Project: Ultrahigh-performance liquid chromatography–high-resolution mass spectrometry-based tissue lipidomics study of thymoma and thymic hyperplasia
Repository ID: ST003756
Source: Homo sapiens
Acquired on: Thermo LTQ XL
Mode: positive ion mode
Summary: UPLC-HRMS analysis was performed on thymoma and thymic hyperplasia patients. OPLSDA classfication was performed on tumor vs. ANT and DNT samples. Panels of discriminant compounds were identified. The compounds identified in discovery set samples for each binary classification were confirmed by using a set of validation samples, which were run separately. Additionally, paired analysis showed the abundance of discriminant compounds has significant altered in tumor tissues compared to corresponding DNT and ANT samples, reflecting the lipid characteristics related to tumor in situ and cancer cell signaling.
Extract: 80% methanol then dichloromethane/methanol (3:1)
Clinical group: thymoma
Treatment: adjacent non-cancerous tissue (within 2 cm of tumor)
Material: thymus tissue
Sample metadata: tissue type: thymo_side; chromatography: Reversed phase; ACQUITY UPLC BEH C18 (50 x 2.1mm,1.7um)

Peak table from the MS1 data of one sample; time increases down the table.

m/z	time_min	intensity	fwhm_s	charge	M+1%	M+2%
784.751	17.34	3.8e4	8	1	53	15
884.802	17.34	6.8e3	10	-	-	-
478.291	17.36	4.7e3	9	-	-	-
982.877	17.37	1.3e4	9	1	50	-
886.818	17.37	7.5e3	8	-	-	-
942.843	17.37	4.2e3	16	-	-	-
610.181	17.37	3.4e3	14	-	-	-
916.829	17.39	5.4e4	8	1	54	-
860.804	17.39	1.1e4	7	-	-	-
888.831	17.39	5.0e3	7	1	54	-
880.802	17.39	4.3e3	6	-	-	-
944.860	17.40	2.6e4	7	1	68	15
834.788	17.40	9.4e3	10	1	56	-
896.768	17.40	7.8e3	9	-	-	-
895.767	17.40	5.9e3	6	-	-	-
891.843	17.40	5.3e3	5	-	-	-
808.772	17.40	5.1e3	9	1	72	-
909.865	17.42	6.0e3	6	-	-	-
857.754	17.44	2.3e4	6	1	69	-
925.801	17.44	3.4e3	25	-	-	-
873.727	17.46	7.5e3	6	1	49	-
880.868	17.46	3.9e3	5	-	-	-
124.039	17.47	4.5e3	4	-	-	-
935.798	17.49	6.9e3	9	1	67	-
905.758	17.49	3.2e3	5	-	-	-
116.081	17.49	3.1e3	6	-	-	-
103.429	17.51	3.5e4	7	-	-	-
103.541	17.51	2.0e4	6	3	28	-
904.780	17.51	1.3e4	7	-	-	-
984.891	17.51	1.1e4	9	1	64	29
904.920	17.51	7.9e3	6	1	63	-
106.543	17.51	3.8e3	5	-	-	-
103.653	17.52	7.1e4	7	-	-	-
103.764	17.52	4.2e4	7	-	-	-
925.758	17.52	1.6e4	7	1	46	-
196.801	17.52	1.3e4	4	-	-	-
162.148	17.52	4.6e3	18	-	-	-
894.855	17.52	3.7e3	5	-	-	-
226.461	17.52	3.4e3	5	-	-	-
909.784	17.54	3.9e4	8	1	61	22
198.689	17.54	8.3e3	15	-	-	-
899.744	17.54	5.9e3	8	1	64	-
226.211	17.54	5.7e3	7	-	-	-
794.748	17.54	5.1e3	13	-	-	-
962.910	17.54	4.6e3	6	-	-	-
933.901	17.54	4.0e3	5	-	-	-
988.926	17.54	3.9e3	6	-	-	-
219.707	17.54	3.2e3	6	-	-	-
883.769	17.56	2.4e4	7	1	68	18
906.889	17.56	5.8e3	5	-	-	-
932.819	17.56	5.7e3	8	1	73	-
860.803	17.57	1.2e4	6	1	54	-
102.125	17.57	8.0e3	8	-	-	-
198.691	17.57	5.0e3	5	-	-	-
812.783	17.59	1.0e4	9	1	65	-
502.290	17.59	7.7e3	7	1	23	-
752.556	17.59	3.5e3	10	1	66	-
618.063	17.59	3.2e3	27	-	-	-
786.767	17.60	6.5e4	7	1	46	10
760.752	17.60	3.8e3	7	-	-	-
221.060	17.62	3.4e4	26	1	7	-
918.845	17.64	2.7e4	11	1	74	-
862.820	17.64	1.1e4	9	1	49	-
836.803	17.64	9.0e3	8	1	57	-
888.834	17.64	8.9e3	9	1	39	-
892.830	17.66	5.1e4	8	1	46	-
890.850	17.66	7.3e3	7	1	59	-
896.852	17.66	3.5e3	10	-	-	-
920.861	17.67	2.5e4	8	1	53	-
947.879	17.67	1.1e4	10	1	22	-
911.870	17.69	8.4e3	5	-	-	-
901.758	17.69	3.7e3	10	-	-	-
100.986	17.71	2.1e4	6	-	-	-
885.784	17.71	1.3e4	8	1	68	17
101.098	17.71	1.0e4	4	-	-	-
806.794	17.73	3.7e3	10	1	45	-
959.879	17.74	2.1e4	8	-	-	-
904.809	17.74	3.6e3	9	-	-	-
986.907	17.76	1.5e4	7	1	62	21
103.764	17.76	3.2e3	5	-	-	-
960.893	17.78	6.8e4	6	1	61	18
103.653	17.78	8.8e3	5	-	-	-
100.762	17.80	2.7e4	6	-	-	-
100.874	17.80	1.5e4	5	-	-	-
103.877	17.80	1.3e4	5	-	-	-
927.774	17.80	3.6e3	6	-	-	-
937.815	17.80	3.3e3	7	1	91	-
911.800	17.81	8.6e3	7	1	64	-
103.988	17.81	4.1e3	3	-	-	-
196.800	17.83	7.7e3	4	-	-	-
196.799	17.85	7.5e3	6	-	-	-
814.797	17.86	8.0e3	6	1	57	-
892.865	17.94	3.7e3	8	-	-	-
